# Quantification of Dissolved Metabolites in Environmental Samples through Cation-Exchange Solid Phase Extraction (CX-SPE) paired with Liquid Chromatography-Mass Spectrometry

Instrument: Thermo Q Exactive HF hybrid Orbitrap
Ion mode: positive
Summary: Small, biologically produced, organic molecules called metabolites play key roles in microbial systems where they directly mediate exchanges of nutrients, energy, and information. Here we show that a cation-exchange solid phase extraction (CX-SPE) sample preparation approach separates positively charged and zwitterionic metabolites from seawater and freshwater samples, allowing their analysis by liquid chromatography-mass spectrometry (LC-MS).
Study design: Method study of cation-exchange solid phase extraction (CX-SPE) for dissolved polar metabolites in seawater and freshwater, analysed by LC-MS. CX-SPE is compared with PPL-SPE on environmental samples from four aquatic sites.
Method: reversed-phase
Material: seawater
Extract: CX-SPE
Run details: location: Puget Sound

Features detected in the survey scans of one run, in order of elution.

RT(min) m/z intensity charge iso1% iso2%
7.77 267.118 7.3e4 - - -
7.77 129.052 6.9e4 - - -
7.77 317.139 7.5e4 - - -
7.79 258.207 1.9e5 - - -
7.79 315.149 1.2e5 - - -
7.79 158.962 1.0e5 - - -
7.79 298.144 6.9e4 - - -
7.80 217.123 1.2e5 - - -
7.80 233.118 1.1e5 - - -
7.80 235.133 8.9e4 - - -
7.80 195.994 8.9e4 - - -
7.80 148.019 7.4e4 - - -
7.81 275.074 8.2e4 - - -
7.82 406.148 6.8e4 - - -
7.82 242.121 2.1e5 - - -
7.82 181.159 1.1e5 - - -
7.83 241.123 7.7e4 - - -
7.84 268.064 1.1e5 - - -
7.84 181.065 1.0e5 - - -
7.87 158.003 4.3e5 - - -
7.87 141.051 1.3e5 - - -
7.87 265.104 7.1e4 - - -
7.87 143.997 3.6e5 - - -
7.88 199.169 2.0e5 - - -
7.88 211.115 1.4e5 - - -
7.88 272.186 1.1e5 - - -
7.88 255.159 3.6e5 1 14 -
7.88 179.107 1.4e5 - - -
7.89 270.153 2.5e5 - - -
7.89 163.148 8.1e4 - - -
7.89 262.238 8.4e4 - - -
7.90 364.191 1.0e5 - - -
7.90 237.131 8.7e4 - - -
7.90 283.097 3.3e5 1 18 -
7.90 98.513 2.8e5 - - -
7.90 300.123 9.1e4 - - -
7.91 226.098 2.0e5 - - -
7.91 222.565 1.3e5 2 25 -
7.91 182.009 7.8e4 - - -
7.91 237.091 7.8e4 - - -
7.91 172.170 4.0e5 1 10 -
7.92 189.091 1.7e5 - - -
7.92 186.185 1.6e5 - - -
7.93 287.106 1.5e5 - - -
7.93 315.138 1.1e5 - - -
7.93 201.551 7.5e4 - - -
7.93 282.113 1.2e5 - - -
7.93 350.074 7.1e4 - - -
7.94 289.249 2.2e5 1 19 -
7.94 198.185 1.4e5 - - -
7.94 180.175 8.5e4 - - -
7.94 182.599 8.5e4 - - -
7.94 131.974 6.7e4 - - -
7.95 266.173 2.7e5 1 16 -
7.95 364.197 1.1e5 - - -
7.95 189.128 9.5e4 - - -
7.95 319.139 2.0e5 - - -
7.95 341.121 1.1e5 - - -
7.96 331.133 1.2e5 - - -
7.96 269.147 3.0e5 - - -
7.96 247.166 2.5e5 - - -
7.96 292.223 1.5e5 - - -
7.96 384.181 1.0e5 - - -
7.96 197.154 9.6e4 - - -
7.96 167.143 9.1e4 - - -
7.96 225.544 7.2e4 - - -
7.96 130.087 6.6e4 - - -
7.97 231.159 3.8e5 1 11 7
7.97 196.597 1.6e5 - - -
7.97 213.149 1.3e5 - - -
7.97 229.123 1.1e5 - - -
7.97 176.083 1.5e5 - - -
7.97 351.160 1.4e5 - - -
7.98 255.138 1.1e5 - - -
7.98 306.026 9.9e4 - - -
7.99 192.565 2.2e5 2 23 -
7.99 232.191 9.6e4 - - -
7.99 176.042 6.8e4 - - -
8.00 190.050 2.7e5 1 16 -
8.00 268.155 2.2e5 1 22 -
8.00 421.049 1.4e5 1 32 -
8.00 94.546 1.3e5 - - -
8.00 172.052 1.0e5 - - -
8.00 121.029 8.1e4 - - -
8.00 220.070 7.2e4 - - -
8.00 182.033 6.8e4 - - -
8.00 179.107 2.8e5 1 12 -
8.00 124.041 1.4e5 - - -
8.00 222.822 7.0e4 - - -
8.01 153.033 9.1e4 - - -
8.01 222.092 8.0e4 - - -
8.01 111.537 9.4e4 - - -
8.01 319.133 7.8e4 - - -
8.02 199.170 1.2e5 - - -
8.04 467.153 1.3e5 - - -
8.04 215.164 2.7e5 - - -
8.04 211.054 1.7e5 2 28 -
8.04 249.091 7.9e4 - - -
8.04 264.106 7.8e4 - - -
8.05 219.048 2.6e5 - - -
8.05 187.546 1.5e5 - - -
8.05 267.102 1.2e5 - - -
8.05 198.527 1.0e5 - - -
8.05 239.107 8.9e4 - - -
8.05 229.123 1.4e5 - - -
8.05 177.128 6.6e4 - - -
8.06 209.077 1.7e5 - - -
8.07 225.091 1.4e5 - - -
8.07 239.103 1.2e5 - - -
8.07 276.196 8.6e4 - - -
8.07 478.151 9.9e4 1 31 -
8.08 102.092 1.7e5 - - -
8.08 258.186 7.7e4 - - -
8.08 255.138 6.8e4 - - -
8.08 155.994 1.3e5 - - -
8.08 331.191 1.1e5 - - -
8.08 235.076 7.2e4 - - -
8.09 252.244 1.9e5 - - -
8.09 219.138 1.0e5 - - -
8.09 153.994 7.1e4 - - -
8.10 101.980 6.9e4 - - -
8.10 284.128 1.1e5 - - -
8.11 255.102 1.8e5 1 19 -
8.11 281.999 1.1e5 - - -
8.11 225.544 6.9e4 - - -
8.11 336.160 6.8e4 - - -
8.11 102.092 1.7e5 - - -
8.12 181.090 1.9e5 - - -
8.12 245.118 1.6e5 1 15 -
8.12 271.133 1.0e5 - - -
8.12 116.053 6.6e4 - - -
8.12 278.175 1.2e5 - - -
8.12 239.110 7.8e4 - - -
8.13 175.112 1.2e5 - - -
8.13 243.102 7.0e4 - - -
8.14 102.041 9.7e4 - - -
8.14 192.977 1.8e5 - - -
8.14 285.149 1.1e5 - - -
8.14 257.175 7.6e4 - - -
8.14 267.207 7.4e4 - - -
8.15 124.041 1.4e5 - - -
8.15 315.150 1.1e5 - - -
8.15 102.027 8.5e4 - - -
8.16 156.984 3.9e5 - - -
8.16 278.910 9.9e4 - - -
8.17 267.138 2.1e5 1 22 -
8.17 178.991 8.1e4 - - -
8.17 191.107 2.7e5 1 12 -
8.17 183.140 7.4e4 - - -
8.18 142.034 1.6e5 - - -
8.18 222.822 6.9e4 - - -
8.19 187.546 1.5e5 - - -
8.20 221.084 1.8e5 2 33 -
8.21 200.570 2.6e5 2 21 -
8.22 201.091 1.6e5 - - -
8.22 297.113 1.2e5 - - -
8.22 223.163 1.2e5 - - -
8.22 279.102 9.3e4 - - -
8.23 111.021 4.1e5 - - -
8.23 199.170 1.2e5 - - -
8.24 181.159 8.1e4 - - -
8.24 114.039 7.4e4 - - -
8.24 101.985 1.3e5 - - -
8.25 448.249 8.5e4 1 46 -
8.27 227.203 6.9e4 - - -
8.27 223.112 6.7e4 - - -
8.27 222.822 6.6e4 - - -
8.28 319.133 3.5e5 - - -
8.28 371.233 7.9e4 - - -
8.28 305.207 7.2e4 - - -
8.28 287.106 6.9e4 - - -
8.29 421.049 9.7e4 - - -
8.29 277.180 7.5e4 - - -
8.29 470.234 7.0e4 - - -
8.29 320.137 7.3e4 - - -
8.30 255.102 3.3e5 1 15 -
8.30 237.091 3.0e5 1 21 -
8.30 189.091 2.3e5 - - -
8.32 257.168 1.2e5 - - -
8.32 257.175 1.1e5 - - -
8.32 341.244 7.9e4 - - -
8.33 460.195 1.0e5 - - -
8.33 221.154 8.0e4 - - -
8.34 412.068 8.0e4 - - -
8.34 102.092 1.7e5 - - -
8.34 350.175 6.9e4 - - -
8.35 275.164 1.9e5 - - -
8.36 191.107 1.2e5 - - -
8.36 397.090 1.1e5 - - -
8.36 102.028 1.0e5 - - -
8.36 420.166 1.4e5 1 21 -
8.36 440.153 1.0e5 - - -
8.36 423.127 6.7e4 - - -
8.37 392.134 2.4e5 1 22 -
8.37 192.583 1.2e5 - - -
8.37 180.059 1.1e5 - - -
8.37 126.006 6.8e4 - - -
8.38 299.143 2.5e5 1 11 -
8.38 261.092 1.8e5 - - -
8.38 280.137 1.6e5 - - -
8.38 208.558 1.6e5 2 35 -
8.38 201.570 1.3e5 - - -
8.38 302.119 8.3e4 - - -
8.38 221.085 1.9e5 - - -
8.38 364.089 1.6e5 - - -
8.38 98.995 1.3e5 - - -
8.39 305.118 8.5e4 - - -
8.39 229.180 7.5e4 - - -
8.39 188.564 4.1e5 - - -
8.39 247.133 1.0e5 - - -
8.40 175.148 8.3e4 - - -
8.41 273.254 3.3e5 - - -
8.41 211.169 1.2e5 - - -
8.41 179.107 1.2e5 - - -
8.41 250.178 3.3e5 - - -
8.41 315.159 9.7e4 - - -
8.42 229.199 3.1e5 - - -
8.42 252.244 1.4e5 - - -
8.42 193.159 1.2e5 - - -
8.42 109.102 8.2e4 - - -
8.43 188.564 4.3e5 - - -
8.43 267.102 1.0e5 - - -
8.44 223.112 1.4e5 - - -
8.44 95.086 7.6e4 - - -
8.45 251.107 3.5e5 1 18 -
8.45 354.170 7.9e4 - - -
8.45 442.202 7.2e4 - - -
8.45 269.118 2.3e5 - - -
8.45 285.149 9.9e4 - - -
8.46 217.089 1.4e5 - - -
8.46 319.133 1.3e5 1 20 -
8.46 211.076 4.5e5 1 15 -
8.46 188.564 4.3e5 - - -
8.46 285.112 7.0e4 - - -
8.47 102.041 1.1e5 - - -
8.48 201.128 7.0e4 - - -
8.48 188.564 4.1e5 - - -
8.49 253.086 9.9e4 - - -
8.49 470.233 7.9e4 - - -
8.50 281.118 9.6e4 - - -
8.50 412.176 8.2e4 - - -
8.51 331.133 1.5e5 1 20 -
8.51 235.133 6.7e4 - - -
8.51 188.564 4.4e5 - - -
8.53 278.011 2.4e5 - - -
8.53 167.999 1.1e5 - - -
8.53 201.560 7.8e4 - - -
8.53 208.568 6.7e4 - - -
8.54 255.102 2.7e5 1 17 -
8.54 125.038 1.8e5 - - -
8.54 191.107 3.7e5 1 11 -
8.55 237.091 3.1e5 1 17 -
8.55 277.018 3.3e5 - - -
8.55 199.170 1.1e5 - - -
8.56 246.149 3.7e5 1 15 -
8.57 295.227 2.1e5 - - -
8.57 216.097 1.5e5 - - -
8.57 271.003 1.3e5 - - -
8.57 284.041 3.5e5 1 14 -
8.57 311.186 1.6e5 - - -
8.57 345.170 8.2e4 - - -
8.57 241.086 7.6e4 - - -
8.58 277.217 1.2e5 - - -
8.58 217.123 9.6e4 - - -
8.58 376.270 2.1e5 1 28 -
8.58 279.138 1.0e5 - - -
8.58 320.165 6.6e4 - - -
8.59 247.133 1.6e5 1 21 -
8.59 111.021 4.1e5 - - -
8.59 227.164 9.4e4 - - -
8.59 197.154 7.6e4 - - -
8.60 245.175 3.1e5 1 18 -
8.60 183.091 1.3e5 - - -
8.61 203.605 1.9e5 - - -
8.61 365.175 1.6e5 - - -
8.62 188.564 3.8e5 - - -
8.63 478.172 1.2e5 1 33 -
8.63 314.212 1.1e5 - - -
8.64 209.077 1.3e5 - - -
8.64 102.027 9.9e4 - - -
8.64 455.096 9.2e4 - - -
8.64 450.140 2.7e5 1 21 -
8.64 291.136 1.1e5 - - -
8.64 201.589 7.1e4 - - -
8.65 351.217 6.5e4 - - -
8.66 168.010 8.5e4 - - -
8.68 277.180 1.4e5 - - -
8.68 219.607 1.1e5 - - -
8.68 102.027 9.6e4 - - -
8.69 183.081 1.6e5 - - -
8.69 273.185 7.6e4 - - -
8.69 188.564 4.4e5 - - -
8.69 375.102 2.5e5 1 20 -
8.69 102.092 1.8e5 - - -
8.69 343.296 1.5e5 - - -
8.69 102.041 1.1e5 - - -
8.69 180.066 7.2e4 - - -
8.69 294.596 6.6e4 - - -
8.70 277.084 3.3e5 1 19 -
8.70 238.123 2.8e5 1 15 -
8.70 380.081 2.0e5 1 25 -
8.70 300.160 1.5e5 - - -
8.70 382.259 8.1e4 - - -
8.70 319.133 6.7e4 - - -
8.70 188.055 2.9e5 2 22 -
8.70 155.991 7.5e4 - - -
8.71 194.554 1.8e5 - - -
8.71 94.547 8.4e4 - - -
8.71 169.009 8.3e4 - - -
8.72 259.133 1.5e5 - - -
8.72 261.149 7.5e4 - - -
8.72 222.823 6.8e4 - - -
8.72 286.181 2.9e5 1 18 -
8.72 291.136 2.1e5 - - -
8.73 227.136 3.8e5 2 19 -
8.74 297.243 3.5e5 1 21 -
8.74 279.232 2.6e5 1 22 -
8.74 245.118 8.4e4 - - -
8.74 432.239 6.9e4 - - -
8.74 206.623 6.6e4 - - -
8.74 315.253 1.3e5 - - -
8.74 355.246 1.2e5 - - -
8.74 178.568 6.9e4 - - -
8.75 167.070 4.2e5 1 10 -
8.75 149.060 1.1e5 - - -
8.75 121.029 8.8e4 - - -
8.75 292.191 2.2e5 1 22 -
8.75 373.087 1.4e5 1 23 -
8.76 207.560 3.0e5 2 25 -
8.76 265.053 1.3e5 - - -
8.76 335.128 1.2e5 1 23 -
8.76 188.564 4.1e5 - - -
8.76 229.180 1.2e5 - - -
8.77 315.215 1.9e5 - - -
8.77 215.594 1.2e5 - - -
8.78 195.081 6.7e4 - - -
8.79 353.215 8.8e4 - - -
8.79 188.564 3.5e5 - - -
8.79 102.028 1.1e5 - - -
8.82 188.564 4.0e5 - - -
8.82 102.092 1.6e5 - - -
8.82 399.211 1.5e5 1 29 -
8.83 224.201 1.0e5 - - -
8.84 331.191 1.3e5 - - -
8.84 230.248 1.2e5 - - -
8.84 194.554 1.3e5 - - -
8.84 186.185 1.1e5 - - -
8.85 102.092 1.7e5 - - -
8.85 253.126 1.9e5 1 18 -
8.85 249.131 1.3e5 - - -
8.85 94.546 1.2e5 - - -
8.86 271.133 1.3e5 - - -
8.86 271.097 7.7e4 - - -
8.86 207.580 6.5e4 - - -
8.87 442.202 7.5e4 - - -
8.87 376.270 6.7e4 - - -
8.89 124.041 1.3e5 - - -
8.89 382.259 6.6e4 - - -
8.90 251.107 1.3e5 - - -
8.90 261.058 7.4e4 - - -
8.91 269.118 2.3e5 1 19 -
8.91 261.149 9.0e4 - - -
8.91 308.259 1.2e5 - - -
8.92 339.153 1.8e5 1 25 -
8.92 102.092 1.5e5 - - -
8.93 239.107 1.3e5 1 18 -
8.94 188.564 4.0e5 - - -
8.94 359.243 1.4e5 1 27 -
8.94 193.102 1.3e5 - - -
8.94 315.188 9.6e4 - - -
8.95 135.097 4.3e5 1 14 -
8.95 192.096 3.5e5 1 13 -
8.95 313.179 1.3e5 - - -
8.95 362.124 1.0e5 - - -
8.95 390.155 6.8e4 - - -
8.95 102.092 1.5e5 - - -
8.95 273.149 7.7e4 - - -
8.96 207.607 7.5e4 - - -
8.97 474.211 3.3e5 1 30 -
8.97 433.184 8.9e4 - - -
8.97 207.175 1.4e5 - - -
8.98 219.117 4.4e5 1 16 -
8.98 319.133 2.5e5 1 21 -
8.98 328.191 2.1e5 1 21 -
8.98 498.120 7.5e4 - - -
8.98 273.163 7.1e4 - - -
8.99 195.070 4.5e5 2 20 -
8.99 305.115 2.3e5 1 20 -
8.99 222.583 1.8e5 2 28 -
8.99 215.583 1.2e5 - - -
8.99 367.086 9.7e4 - - -
9.00 188.564 3.8e5 - - -
9.00 172.043 8.4e4 - - -
9.00 253.126 1.7e5 1 21 -
9.00 147.031 8.9e4 - - -
9.01 223.076 2.1e5 - - -
9.02 102.092 1.7e5 - - -
9.02 188.564 3.6e5 - - -
9.02 124.041 1.3e5 - - -
9.02 437.044 8.8e4 1 30 48
